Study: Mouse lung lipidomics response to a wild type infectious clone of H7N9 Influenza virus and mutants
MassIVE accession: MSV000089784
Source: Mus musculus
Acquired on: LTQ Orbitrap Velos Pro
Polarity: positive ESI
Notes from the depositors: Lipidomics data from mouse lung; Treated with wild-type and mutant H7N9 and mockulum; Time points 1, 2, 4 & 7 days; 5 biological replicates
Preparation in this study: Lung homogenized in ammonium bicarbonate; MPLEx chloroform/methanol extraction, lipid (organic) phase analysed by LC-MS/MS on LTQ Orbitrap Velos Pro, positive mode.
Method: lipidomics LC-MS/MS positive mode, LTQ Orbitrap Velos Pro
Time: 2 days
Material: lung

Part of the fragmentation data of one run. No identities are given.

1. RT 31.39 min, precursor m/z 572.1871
dominant [> 60 %]: 523.1635. major [25–60 %]: 554.2790. minor [5–25 %]: 373.1350 375.1981 491.3657 509.4077 514.4584 527.3794 555.4142 563.9902.

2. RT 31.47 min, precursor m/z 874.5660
dominant [> 60 %]: 689.6569. major [25–60 %]: 856.7638. minor [5–25 %]: 524.4131 574.1761 590.3257 601.6312 787.5195 800.6893 815.7158 857.9073.

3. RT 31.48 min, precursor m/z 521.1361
dominant [> 60 %]: 505.0416. major [25–60 %]: 282.9799. minor [5–25 %]: 281.0631 281.9642 502.3246 503.3918. trace [≤ 5 %]: 298.9986 366.4189 475.4401 505.7032.

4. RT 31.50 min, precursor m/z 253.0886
dominant [> 60 %]: 195.0198 210.9716 235.1256. major [25–60 %]: 217.1802. minor [5–25 %]: 111.1070 137.1066 169.0458 192.9268 197.1824 207.1979.

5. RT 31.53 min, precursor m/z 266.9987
dominant [> 60 %]: 249.1301. major [25–60 %]: 211.1344. minor [5–25 %]: 123.1301 155.0255 169.0499 193.1059 207.1632 209.1261 221.1066 231.1725.

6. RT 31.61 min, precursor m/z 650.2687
dominant [> 60 %]: 632.5795. major [25–60 %]: 465.3835 590.8778 605.3726 633.5195. minor [5–25 %]: 184.1608 371.1769 569.4792 615.3729 631.7192.

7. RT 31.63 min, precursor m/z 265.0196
dominant [> 60 %]: 247.1656. minor [5–25 %]: 127.1704 149.0783 177.2206 189.2126 205.2398 206.9908 219.1689 246.1616 248.0722.

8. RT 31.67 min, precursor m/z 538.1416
dominant [> 60 %]: 521.1785. major [25–60 %]: 505.1335. minor [5–25 %]: 281.1012 283.0450 475.4349 493.4345 520.5264. trace [≤ 5 %]: 282.0748 504.3474 519.4218.

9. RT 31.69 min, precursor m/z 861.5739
dominant [> 60 %]: 592.2400 676.6396. major [25–60 %]: 524.3687 774.6653 843.5916. minor [5–25 %]: 468.2472 648.3057 787.6053 802.5857 844.7438.

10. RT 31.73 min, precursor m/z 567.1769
dominant [> 60 %]: 522.1434. major [25–60 %]: 521.4200 548.5685 549.3734. minor [5–25 %]: 184.0861 223.0516 281.1286 300.1211 507.0816 509.6122.

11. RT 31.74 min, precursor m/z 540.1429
dominant [> 60 %]: 523.1760. major [25–60 %]: 477.3623 495.3925 522.5048. minor [5–25 %]: 283.1009 285.0498 459.4705 494.4834 507.0934 521.6971.

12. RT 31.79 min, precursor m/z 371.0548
dominant [> 60 %]: 355.0772. major [25–60 %]: 259.1213 329.0137. minor [5–25 %]: 128.9927 146.9855 195.0020 241.0929 294.9839 310.9741 353.1357.

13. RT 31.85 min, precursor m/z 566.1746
dominant [> 60 %]: 521.1290. major [25–60 %]: 298.9699 548.4220. minor [5–25 %]: 223.0885 281.0882 297.1203 372.0727 506.4247 547.7008. trace [≤ 5 %]: 549.5034.

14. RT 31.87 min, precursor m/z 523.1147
dominant [> 60 %]: 283.0966 504.5699 505.3804. major [25–60 %]: 223.0533 281.0191 282.0640 299.0459 301.0438 477.3830 506.9582.

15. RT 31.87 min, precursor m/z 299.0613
dominant [> 60 %]: 95.0850 199.0741 249.0348 281.1873. major [25–60 %]: 101.0947 111.0444 139.9827 159.1328 180.9440.

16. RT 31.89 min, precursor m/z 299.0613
dominant [> 60 %]: 281.1713. major [25–60 %]: 199.1104 239.1065 283.1256. minor [5–25 %]: 240.1221 254.2469 255.1514 257.2103 263.2748 282.2267.

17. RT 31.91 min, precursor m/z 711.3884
dominant [> 60 %]: 653.4155. minor [5–25 %]: 587.8667 613.6290 635.4047 648.6204 651.5952 666.6393 668.5288 693.4833 694.5604.

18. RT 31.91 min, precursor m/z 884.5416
dominant [> 60 %]: 513.2338 797.5045. major [25–60 %]: 184.0731 227.2003 465.2355. minor [5–25 %]: 94.0095 124.9372 142.9477 218.1709 836.6188.

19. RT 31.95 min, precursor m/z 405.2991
dominant [> 60 %]: 247.0682 275.0816. major [25–60 %]: 99.1095 113.0928 127.1416 141.0589 149.0268 261.0363 289.0556 387.2697.

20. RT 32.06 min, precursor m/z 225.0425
dominant [> 60 %]: 208.9398. major [25–60 %]: 207.0966. minor [5–25 %]: 165.0705 179.0737 182.9396 189.1535 197.1526. trace [≤ 5 %]: 105.1234 111.1272 151.0980.

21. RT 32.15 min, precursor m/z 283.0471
dominant [> 60 %]: 265.2194. major [25–60 %]: 267.0204. minor [5–25 %]: 209.1360 223.2702 227.1853 264.3316 266.2452. trace [≤ 5 %]: 151.0801 169.0447 237.1827.

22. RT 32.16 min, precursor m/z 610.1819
dominant [> 60 %]: 355.0693. major [25–60 %]: 221.0839 285.0094. minor [5–25 %]: 149.0446 239.0944 281.0512 299.0616 400.9844 415.0361 418.9948.

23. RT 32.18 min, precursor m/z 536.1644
dominant [> 60 %]: 149.0447 281.0510 299.0615. major [25–60 %]: 344.9760 415.0363. minor [5–25 %]: 167.0552 221.0839 326.9655 341.0173 359.0280.

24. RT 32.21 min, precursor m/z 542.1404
dominant [> 60 %]: 524.3756 525.3438. major [25–60 %]: 479.4435 497.5180 507.3605. minor [5–25 %]: 457.1807 461.4330 478.6920 495.3615 496.6626.

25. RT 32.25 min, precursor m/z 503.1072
dominant [> 60 %]: 149.0448 281.0510 299.0615. major [25–60 %]: 344.9759 415.0364. minor [5–25 %]: 167.0553 221.0839 326.9655 341.0178 359.0281.

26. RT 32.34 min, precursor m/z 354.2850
dominant [> 60 %]: 103.0464 175.0599. major [25–60 %]: 337.2060. minor [5–25 %]: 266.9478 336.3251. trace [≤ 5 %]: 296.1418 309.2138.

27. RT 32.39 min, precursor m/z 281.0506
dominant [> 60 %]: 221.1149 263.1858. minor [5–25 %]: 151.1461 169.1553 193.0802 207.1321 223.0545 235.2039 245.2504 252.9184.

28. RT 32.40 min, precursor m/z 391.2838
dominant [> 60 %]: 148.9284 279.0581. major [25–60 %]: 113.0611 260.9990. minor [5–25 %]: 166.9542 373.2724. trace [≤ 5 %]: 233.0033 275.1093 279.7473.

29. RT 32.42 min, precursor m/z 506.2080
dominant [> 60 %]: 461.2804. major [25–60 %]: 370.9944 490.1393. minor [5–25 %]: 155.1608 281.9908 282.9529 284.0830 443.4265 487.4360 488.3412.

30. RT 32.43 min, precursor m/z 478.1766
dominant [> 60 %]: 97.0640 99.0446 107.0867 113.0590 123.0799 256.7523 326.6537 389.4542 446.3638. major [25–60 %]: 222.1783.

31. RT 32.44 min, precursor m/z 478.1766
dominant [> 60 %]: 237.0068 433.2624 460.3720. major [25–60 %]: 371.0894 461.1202. minor [5–25 %]: 381.3566 390.3760 415.2582 418.3141 459.3088.

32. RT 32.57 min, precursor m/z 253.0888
dominant [> 60 %]: 211.0070 235.1456. major [25–60 %]: 59.0874 195.0605 217.2393. minor [5–25 %]: 169.0317 179.1293 193.0173 207.2649 225.1840.

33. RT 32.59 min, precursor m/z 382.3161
dominant [> 60 %]: 103.0179. major [25–60 %]: 175.0155. minor [5–25 %]: 322.3158 337.2133 364.2854 365.2659. trace [≤ 5 %]: 222.1680 308.2736 323.2907 346.2768.

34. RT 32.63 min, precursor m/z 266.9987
dominant [> 60 %]: 249.1366. major [25–60 %]: 211.1188. minor [5–25 %]: 169.0707 193.0994 207.1747 209.1018 221.1372 231.2456 239.1715 249.7375.

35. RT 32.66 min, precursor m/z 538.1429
dominant [> 60 %]: 521.1857. minor [5–25 %]: 281.0586 283.1032 299.0257 505.1674 520.5691. trace [≤ 5 %]: 222.9988 282.1572 297.1351 493.5002.

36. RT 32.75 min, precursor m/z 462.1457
dominant [> 60 %]: 445.1368. minor [5–25 %]: 399.2881 417.1919 443.4490 444.4927.

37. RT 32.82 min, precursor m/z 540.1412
dominant [> 60 %]: 523.2546. major [25–60 %]: 522.5811. minor [5–25 %]: 283.0713 299.1428 301.1262 477.5082 495.4673 507.2393 521.7806. trace [≤ 5 %]: 298.3119.

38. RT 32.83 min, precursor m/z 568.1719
dominant [> 60 %]: 523.3573. major [25–60 %]: 505.4558 550.4312. minor [5–25 %]: 463.2603 508.4119 510.3902 519.1660 522.4815 558.5854 559.7417.

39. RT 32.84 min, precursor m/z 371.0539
dominant [> 60 %]: 195.0357. minor [5–25 %]: 116.9679 268.9495 285.0092 310.9965 329.0070 355.0692 371.0540. trace [≤ 5 %]: 159.0146 353.0432.

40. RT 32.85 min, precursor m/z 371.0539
dominant [> 60 %]: 355.0527. major [25–60 %]: 328.9577. minor [5–25 %]: 128.9885 146.9910 194.9635 241.0838 259.1367 353.2538. trace [≤ 5 %]: 295.0621 311.0894.

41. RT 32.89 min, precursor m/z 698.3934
dominant [> 60 %]: 680.4553. major [25–60 %]: 600.5312 638.1699. minor [5–25 %]: 341.2186 557.4066 574.5040 617.4805 635.6993 640.5377 681.3888.

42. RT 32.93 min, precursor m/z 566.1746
dominant [> 60 %]: 522.0971 549.4636. major [25–60 %]: 503.5168 507.4108 509.2728 521.3888 548.6627 551.1136. minor [5–25 %]: 504.4472 520.5177.

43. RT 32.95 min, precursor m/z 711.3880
dominant [> 60 %]: 653.3237. minor [5–25 %]: 508.8524 613.6806 623.2840 654.0288 666.5253 693.5707 694.5265. trace [≤ 5 %]: 635.5583 702.2677.

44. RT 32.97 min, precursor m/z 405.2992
dominant [> 60 %]: 148.9696 247.0171 289.0468. major [25–60 %]: 141.0789 261.0350 275.1089 387.3391. minor [5–25 %]: 85.1214 113.1085 265.0598.

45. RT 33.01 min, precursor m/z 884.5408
dominant [> 60 %]: 797.5881. minor [5–25 %]: 699.6072 798.6565 866.7106. trace [≤ 5 %]: 624.5320 666.5038 743.5938 824.2438 841.6108 848.7216.

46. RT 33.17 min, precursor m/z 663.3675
dominant [> 60 %]: 605.3146. major [25–60 %]: 495.2645 551.3264. minor [5–25 %]: 95.0850 126.1501 234.2943 399.4824 491.1516 507.9966 514.0957.

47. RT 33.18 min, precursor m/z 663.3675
dominant [> 60 %]: 605.3606 607.4164. major [25–60 %]: 645.5786. minor [5–25 %]: 469.4514 551.4205 603.6354. trace [≤ 5 %]: 547.3591 606.4237 644.8344 646.4821.

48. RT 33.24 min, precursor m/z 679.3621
dominant [> 60 %]: 606.3714 621.4472 661.5258. minor [5–25 %]: 449.3759 581.8539 605.4066 607.2205 619.5025 660.8407 662.5052.

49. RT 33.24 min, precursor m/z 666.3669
dominant [> 60 %]: 621.3093. major [25–60 %]: 509.1842. minor [5–25 %]: 271.2055 279.1142 335.1767 433.1535 453.1221 565.2474. trace [≤ 5 %]: 215.1428 223.0517.

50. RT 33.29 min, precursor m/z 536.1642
dominant [> 60 %]: 149.0447 281.0508 299.0614. major [25–60 %]: 344.9756 415.0362. minor [5–25 %]: 167.0551 221.0839 223.0630 341.0175 359.0281.

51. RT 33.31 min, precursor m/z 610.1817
dominant [> 60 %]: 355.0695. major [25–60 %]: 221.0840 285.0094. minor [5–25 %]: 149.0447 239.0946 281.0507 299.0616 400.9845 415.0365 418.9947.

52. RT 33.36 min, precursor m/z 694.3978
dominant [> 60 %]: 551.6235 621.3004. major [25–60 %]: 613.4451 631.6988 649.5228 675.7703 676.6224. minor [5–25 %]: 184.0602 618.4974 634.6815.

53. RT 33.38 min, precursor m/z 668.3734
dominant [> 60 %]: 623.3153. major [25–60 %]: 511.1904. minor [5–25 %]: 280.1178 454.1246 455.1285 510.1879 567.2503 622.3139. trace [≤ 5 %]: 336.1797 434.1564.

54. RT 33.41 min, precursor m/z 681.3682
dominant [> 60 %]: 622.3797. major [25–60 %]: 621.4052 663.4778. minor [5–25 %]: 496.4987 607.3795 623.3710 635.5184 636.4666 639.4275 662.6237.

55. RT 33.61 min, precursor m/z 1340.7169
dominant [> 60 %]: 719.3784 720.4031. minor [5–25 %]: 548.2477 702.4974 1013.5864 1040.3911 1068.5442 1304.4668 1322.7246 1331.5807.

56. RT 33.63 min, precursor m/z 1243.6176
dominant [> 60 %]: 622.3793. major [25–60 %]: 621.3424 623.3218. minor [5–25 %]: 336.2751 433.2122 451.1850 454.2820 1100.1801 1111.3047 1185.7634.

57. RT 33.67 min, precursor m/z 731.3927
dominant [> 60 %]: 184.0204. major [25–60 %]: 713.5945. minor [5–25 %]: 184.9991 481.4150 499.2031 633.6310 646.3286 671.9331 686.4332 714.4397.

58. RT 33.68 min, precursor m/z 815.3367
dominant [> 60 %]: 194.9214 631.6174. major [25–60 %]: 184.0170 337.2474 630.6379 798.6273. minor [5–25 %]: 195.9117 629.6498 797.6123. trace [≤ 5 %]: 461.2879.

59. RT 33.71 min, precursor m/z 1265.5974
dominant [> 60 %]: 643.4106 644.3782 645.3827.

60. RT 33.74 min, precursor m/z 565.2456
dominant [> 60 %]: 509.2065. minor [5–25 %]: 271.2190 279.1316 335.2004 453.1694 509.8922. trace [≤ 5 %]: 215.1265 241.1945.
